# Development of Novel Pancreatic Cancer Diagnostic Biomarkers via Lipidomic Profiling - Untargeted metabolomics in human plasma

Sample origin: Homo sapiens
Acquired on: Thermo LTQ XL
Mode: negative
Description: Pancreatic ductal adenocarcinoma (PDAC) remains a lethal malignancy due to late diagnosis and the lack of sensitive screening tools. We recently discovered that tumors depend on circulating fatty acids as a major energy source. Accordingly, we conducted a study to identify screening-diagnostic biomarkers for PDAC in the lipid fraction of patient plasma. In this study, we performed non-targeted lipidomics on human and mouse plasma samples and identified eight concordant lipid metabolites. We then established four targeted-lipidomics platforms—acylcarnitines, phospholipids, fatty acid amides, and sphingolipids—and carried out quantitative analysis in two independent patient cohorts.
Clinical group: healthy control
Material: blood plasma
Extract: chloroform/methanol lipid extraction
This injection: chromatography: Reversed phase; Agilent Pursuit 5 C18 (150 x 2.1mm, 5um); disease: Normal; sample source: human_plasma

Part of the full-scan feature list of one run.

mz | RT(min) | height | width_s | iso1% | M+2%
790.6 | 7.54 | 7.2e3 | 4 | - | -
852.6 | 7.56 | 1.2e4 | 7 | - | -
828.6 | 7.59 | 5.0e4 | 19 | 47 | -
103.0 | 7.61 | 8.7e3 | 4 | - | -
201.1 | 7.61 | 5.7e3 | 10 | - | -
722.5 | 7.64 | 2.5e4 | 7 | 42 | -
495.3 | 7.64 | 1.3e4 | 11 | - | -
113.0 | 7.67 | 5.0e5 | 5 | - | -
748.5 | 7.70 | 3.9e4 | 9 | 51 | -
113.0 | 7.75 | 5.3e5 | 6 | 2 | -
130.0 | 7.75 | 1.3e4 | 8 | - | -
698.5 | 7.77 | 1.5e4 | 5 | - | -
127.0 | 7.77 | 1.0e4 | 12 | - | -
103.0 | 7.77 | 8.3e3 | 12 | - | -
175.0 | 7.77 | 5.8e3 | 6 | - | -
181.0 | 7.78 | 3.1e4 | 17 | - | -
249.0 | 7.78 | 2.5e4 | 9 | - | -
157.0 | 7.78 | 1.2e4 | 10 | - | -
786.6 | 7.81 | 1.2e4 | 8 | - | -
115.2 | 7.81 | 6.0e3 | 9 | - | -
163.0 | 7.83 | 6.2e3 | 11 | - | -
812.6 | 7.85 | 1.7e4 | 8 | 49 | -
159.1 | 7.85 | 7.5e3 | 11 | - | -
816.6 | 7.86 | 1.2e4 | 6 | - | -
775.6 | 7.90 | 4.8e4 | 8 | 47 | -
838.6 | 7.90 | 9.2e3 | 6 | - | -
778.6 | 7.94 | 1.8e4 | 7 | 50 | -
878.6 | 7.96 | 2.1e4 | 7 | 49 | -
115.2 | 7.96 | 7.8e3 | 30 | - | -
129.0 | 8.02 | 8.8e3 | 66 | - | -
804.6 | 8.07 | 1.2e5 | 11 | 50 | 12
111.0 | 8.18 | 7.9e3 | 67 | - | -
854.6 | 8.23 | 4.9e4 | 9 | 51 | 14
159.1 | 8.26 | 6.8e3 | 9 | - | -
233.2 | 8.34 | 9.0e3 | 106 | - | -
830.6 | 8.39 | 9.6e4 | 16 | 47 | -
832.6 | 8.46 | 1.3e4 | 16 | - | -
131.1 | 8.62 | 6.8e3 | 20 | - | -
316.9 | 8.63 | 1.3e4 | 11 | - | -
788.6 | 8.63 | 8.0e3 | 4 | - | -
238.9 | 8.63 | 7.4e3 | 5 | - | -
229.2 | 8.63 | 6.1e3 | 7 | - | -
157.0 | 8.65 | 8.5e3 | 10 | - | -
130.0 | 8.65 | 7.7e3 | 6 | - | -
750.5 | 8.71 | 1.3e4 | 8 | - | -
856.6 | 8.79 | 3.9e4 | 13 | 52 | 16
170.9 | 8.97 | 9.4e3 | 14 | - | -
726.5 | 8.99 | 8.0e3 | 5 | - | -
103.0 | 9.00 | 2.5e4 | 26 | - | -
238.9 | 9.00 | 1.3e4 | 19 | - | -
130.0 | 9.00 | 1.3e4 | 23 | - | -
157.0 | 9.00 | 1.2e4 | 27 | - | -
159.1 | 9.00 | 9.7e3 | 50 | - | -
201.1 | 9.00 | 9.5e3 | 52 | - | -
138.0 | 9.00 | 8.0e3 | 46 | - | -
181.0 | 9.02 | 7.6e4 | 27 | - | -
249.0 | 9.02 | 7.3e4 | 16 | - | -
316.9 | 9.02 | 2.8e4 | 14 | - | -
803.6 | 9.18 | 3.3e4 | 11 | 48 | -
829.6 | 9.20 | 1.9e4 | 24 | 53 | -
111.0 | 9.28 | 8.9e3 | 24 | - | -
115.2 | 9.28 | 6.0e3 | 16 | - | -
127.0 | 9.34 | 7.5e3 | 19 | - | -
163.0 | 9.34 | 6.1e3 | 5 | - | -
832.6 | 9.36 | 4.0e4 | 14 | 48 | -
129.0 | 9.42 | 8.0e3 | 27 | - | -
855.7 | 9.47 | 3.1e4 | 16 | 52 | -
159.1 | 9.73 | 2.5e4 | 65 | - | -
157.0 | 9.73 | 2.3e4 | 68 | - | -
173.1 | 9.75 | 4.9e4 | 71 | - | -
187.1 | 9.75 | 2.8e4 | 67 | - | -
145.1 | 9.75 | 2.3e4 | 71 | - | -
201.1 | 9.75 | 1.9e4 | 69 | - | -
105.0 | 9.75 | 1.9e4 | 39 | - | -
138.0 | 9.75 | 1.8e4 | 52 | - | -
215.2 | 9.76 | 1.4e4 | 12 | - | -
690.6 | 9.86 | 2.4e4 | 12 | - | -
664.6 | 9.86 | 2.0e4 | 6 | - | -
229.2 | 10.37 | 1.6e4 | 61 | - | -
181.0 | 10.38 | 1.4e5 | 68 | - | -
103.0 | 10.40 | 5.7e4 | 67 | - | -
170.9 | 10.46 | 2.2e4 | 67 | - | -
306.9 | 10.49 | 2.2e4 | 62 | - | -
105.0 | 10.49 | 1.7e4 | 21 | - | -
316.9 | 10.56 | 7.4e4 | 42 | - | -
175.0 | 10.56 | 4.2e4 | 52 | - | -
130.0 | 10.56 | 3.9e4 | 42 | - | -
238.9 | 10.56 | 3.7e4 | 66 | - | -
227.0 | 10.56 | 2.1e4 | 45 | - | -
249.0 | 10.57 | 1.6e5 | 66 | - | -
384.9 | 10.57 | 2.5e4 | 39 | - | -
242.9 | 10.57 | 2.2e4 | 47 | - | -
678.6 | 10.69 | 1.2e4 | 7 | - | -
831.7 | 10.78 | 4.1e4 | 14 | 50 | -
129.0 | 10.78 | 1.6e4 | 16 | - | -
127.0 | 10.78 | 1.3e4 | 10 | - | -
858.7 | 10.79 | 3.5e4 | 16 | - | -
111.0 | 10.79 | 1.6e4 | 16 | - | -
857.7 | 10.83 | 6.9e4 | 16 | - | -
138.0 | 10.99 | 1.6e4 | 26 | - | -
159.1 | 11.00 | 1.7e4 | 18 | - | -
213.0 | 11.25 | 4.0e4 | 581 | - | -
692.6 | 11.27 | 4.8e4 | 14 | 44 | -
666.6 | 11.27 | 4.7e4 | 14 | 40 | -
682.6 | 11.36 | 1.8e4 | 7 | - | -
201.1 | 11.57 | 1.6e4 | 9 | - | -
692.6 | 11.67 | 2.4e4 | 9 | - | -
159.1 | 11.77 | 1.8e4 | 8 | - | -
845.7 | 11.85 | 1.9e4 | 8 | - | -
145.1 | 11.85 | 1.8e4 | 51 | - | -
138.0 | 11.85 | 1.6e4 | 22 | - | -
201.1 | 11.85 | 1.6e4 | 31 | - | -
159.1 | 12.14 | 1.6e4 | 6 | - | -
680.6 | 12.32 | 3.7e4 | 11 | - | -
201.1 | 12.56 | 1.7e4 | 6 | - | -
384.9 | 12.58 | 3.6e4 | 53 | - | -
105.0 | 12.58 | 2.7e4 | 64 | - | -
145.1 | 12.58 | 2.0e4 | 52 | - | -
229.2 | 12.88 | 1.5e4 | 21 | - | -
859.7 | 12.96 | 2.3e4 | 11 | - | -
138.0 | 12.96 | 1.6e4 | 15 | - | -
187.1 | 13.14 | 2.8e4 | 63 | - | -
157.0 | 13.14 | 2.1e4 | 152 | - | -
201.1 | 13.14 | 2.1e4 | 36 | - | -
159.1 | 13.14 | 2.1e4 | 53 | - | -
694.6 | 13.60 | 6.1e4 | 17 | 48 | -
684.6 | 13.60 | 4.1e4 | 17 | - | -
240.9 | 13.70 | 2.2e4 | 70 | - | -
169.0 | 14.23 | 3.4e4 | 579 | - | -
159.1 | 14.82 | 1.8e4 | 14 | - | -
233.2 | 15.36 | 1.8e4 | 27 | - | -
250.1 | 15.38 | 4.5e4 | 468 | - | -
187.1 | 15.56 | 2.5e4 | 194 | - | -
159.1 | 15.56 | 1.9e4 | 42 | - | -
145.1 | 15.57 | 2.1e4 | 77 | - | -
201.1 | 15.57 | 1.8e4 | 78 | - | -
147.0 | 16.30 | 2.1e4 | 43 | - | -
139.0 | 17.12 | 1.9e4 | 13 | - | -
119.9 | 17.13 | 3.8e4 | 31 | - | -
228.9 | 17.20 | 2.4e4 | 14 | - | -
147.0 | 17.25 | 7.4e4 | 27 | - | -
238.9 | 17.45 | 1.4e5 | 24 | - | -
306.9 | 17.45 | 9.1e4 | 27 | - | -
170.9 | 17.45 | 8.4e4 | 28 | - | -
316.9 | 17.51 | 2.8e5 | 14 | - | -
384.9 | 17.51 | 1.2e5 | 12 | - | -
249.0 | 17.52 | 5.2e5 | 14 | - | -
155.0 | 17.55 | 1.8e5 | 53 | - | -
310.9 | 17.55 | 1.6e5 | 15 | - | -
295.0 | 17.55 | 1.5e5 | 12 | - | -
362.9 | 17.55 | 9.2e4 | 9 | - | -
378.9 | 17.55 | 8.2e4 | 11 | - | -
227.0 | 17.58 | 3.3e5 | 10 | - | -
159.0 | 17.59 | 4.9e5 | 9 | 12 | 17
273.0 | 17.60 | 6.7e4 | 2 | - | -
216.9 | 17.60 | 6.5e4 | 6 | - | -
288.9 | 17.62 | 1.3e5 | 6 | - | -
304.9 | 17.64 | 9.8e4 | 6 | - | -
148.9 | 17.64 | 7.8e4 | 5 | - | -
232.9 | 17.65 | 9.1e4 | 53 | - | -
191.9 | 17.65 | 7.6e4 | 22 | - | -
129.0 | 17.77 | 5.1e4 | 8 | - | -
306.9 | 17.86 | 5.0e4 | 6 | - | -
119.9 | 17.95 | 8.2e4 | 63 | - | -
147.0 | 17.99 | 1.8e5 | 53 | - | -
97.0 | 18.05 | 4.6e4 | 6 | - | -
306.9 | 18.38 | 6.4e4 | 4 | - | -
91.0 | 18.46 | 4.8e5 | 4 | - | -
97.0 | 18.46 | 6.8e4 | 13 | - | -
306.9 | 18.58 | 7.0e4 | 13 | - | -
91.0 | 18.73 | 4.1e5 | 6 | - | -
91.0 | 19.12 | 2.9e5 | 5 | - | -
378.9 | 19.52 | 5.9e4 | 11 | - | -
147.0 | 19.52 | 5.8e4 | 15 | - | -
91.0 | 19.78 | 4.7e5 | 4 | - | -
306.9 | 19.78 | 6.9e4 | 10 | - | -
